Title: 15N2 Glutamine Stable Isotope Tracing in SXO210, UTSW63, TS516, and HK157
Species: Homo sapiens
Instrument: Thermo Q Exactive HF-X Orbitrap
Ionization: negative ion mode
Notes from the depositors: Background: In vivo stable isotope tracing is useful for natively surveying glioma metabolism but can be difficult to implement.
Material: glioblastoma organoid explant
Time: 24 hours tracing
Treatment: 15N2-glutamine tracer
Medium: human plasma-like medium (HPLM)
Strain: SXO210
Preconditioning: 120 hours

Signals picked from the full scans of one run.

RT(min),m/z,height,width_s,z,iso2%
1.11,123.902,1.0e6,15,-,-
1.11,421.226,8.1e5,9,-,-
1.11,548.318,7.1e5,5,-,-
1.11,295.137,7.1e5,10,-,-
1.11,254.249,6.9e5,5,-,-
1.11,218.986,6.6e5,9,-,-
1.11,357.280,5.8e5,8,-,-
1.11,70.313,3.7e5,12,-,-
1.11,187.097,3.2e5,7,-,-
1.13,291.200,1.1e6,10,-,-
1.13,336.327,1.1e6,7,-,-
1.13,295.264,1.0e6,9,-,-
1.13,323.168,1.0e6,7,-,-
1.13,365.342,1.0e6,6,-,-
1.13,793.502,1.0e6,7,1,-
1.13,843.519,9.4e5,6,-,-
1.13,337.311,8.8e5,6,-,-
1.13,841.503,8.2e5,6,-,-
1.13,353.200,7.9e5,8,-,-
1.13,149.009,7.5e5,24,-,-
1.13,353.216,7.4e5,5,-,-
1.13,209.085,7.3e5,6,-,-
1.13,212.979,7.3e5,7,-,-
1.13,867.518,7.3e5,6,-,-
1.13,138.941,6.7e5,24,-,-
1.13,823.549,6.6e5,5,-,-
1.13,865.503,6.3e5,6,-,-
1.13,854.591,6.3e5,16,1,-
1.13,498.321,6.3e5,8,-,-
1.13,184.984,6.3e5,15,-,-
1.13,477.289,6.2e5,7,-,-
1.13,132.868,6.2e5,7,-,-
1.13,321.243,6.1e5,12,-,-
1.13,319.228,5.7e5,12,-,-
1.13,396.030,5.7e5,7,-,-
1.13,284.355,5.6e5,10,-,-
1.13,196.984,5.6e5,10,-,-
1.13,166.040,5.2e5,20,-,-
1.13,78.959,5.2e5,9,-,-
1.13,341.179,5.1e5,6,-,-
1.13,207.139,5.1e5,18,-,-
1.13,70.818,5.0e5,11,-,-
1.13,389.290,5.0e5,10,-,-
1.13,337.205,4.8e5,11,-,-
1.13,869.533,4.3e5,9,-,-
1.13,767.487,4.2e5,5,-,-
1.13,93.034,4.2e5,7,-,-
1.13,296.259,4.1e5,8,-,-
1.13,300.490,4.0e5,9,-,-
1.13,562.521,3.9e5,7,-,-
1.13,75.809,3.9e5,10,-,-
1.13,125.899,3.6e5,16,-,-
1.13,280.952,2.6e5,6,-,-
1.15,516.029,1.1e6,7,-,-
1.15,91.022,9.8e5,22,-,-
1.15,332.174,8.1e5,10,-,-
1.15,70.817,8.0e5,11,-,-
1.15,309.153,7.2e5,9,-,-
1.15,96.960,6.8e5,14,-,-
1.15,326.270,6.4e5,7,-,-
1.15,335.295,5.5e5,6,-,-
1.15,247.137,5.3e5,11,-,-
1.15,341.269,5.1e5,9,-,-
1.15,319.240,5.0e5,8,-,-
1.15,845.533,4.8e5,10,-,-
1.15,337.184,4.4e5,9,-,-
1.15,138.944,4.4e5,50,-,-
1.15,761.532,4.1e5,14,-,-
1.15,313.238,3.6e5,12,-,-
1.15,77.970,3.2e5,7,-,-
1.16,303.332,8.7e5,12,-,-
1.16,351.221,7.5e5,7,-,-
1.16,211.134,7.3e5,15,-,-
1.16,225.007,5.9e5,11,-,-
1.16,308.117,5.8e5,8,-,-
1.16,225.197,5.0e5,8,-,-
1.16,164.980,4.3e5,8,-,-
1.16,167.037,3.5e5,7,-,-
1.16,70.314,3.5e5,9,-,-
1.16,485.771,3.4e5,8,-,-
1.16,241.039,3.0e5,15,-,-
1.16,327.240,2.5e5,9,-,-
1.16,77.852,2.4e5,14,-,-
1.16,77.864,2.0e5,10,-,-
1.18,293.212,7.0e5,14,-,-
1.18,255.200,5.2e5,11,-,-
1.18,845.611,4.8e5,11,-,-
1.18,723.497,4.8e5,37,-,-
1.18,334.283,4.5e5,8,-,-
1.18,255.265,3.5e5,17,-,-
1.18,112.051,3.0e5,14,-,-
1.18,77.807,2.1e5,9,-,-
1.20,871.590,1.0e6,15,-,-
1.20,794.549,9.9e5,18,1,-
1.20,758.570,8.9e5,22,-,-
1.20,844.571,8.2e5,17,1,-
1.20,866.592,7.9e5,12,-,-
1.20,317.249,6.9e5,14,-,-
1.20,255.248,6.3e5,8,-,-
1.20,820.597,6.0e5,19,-,-
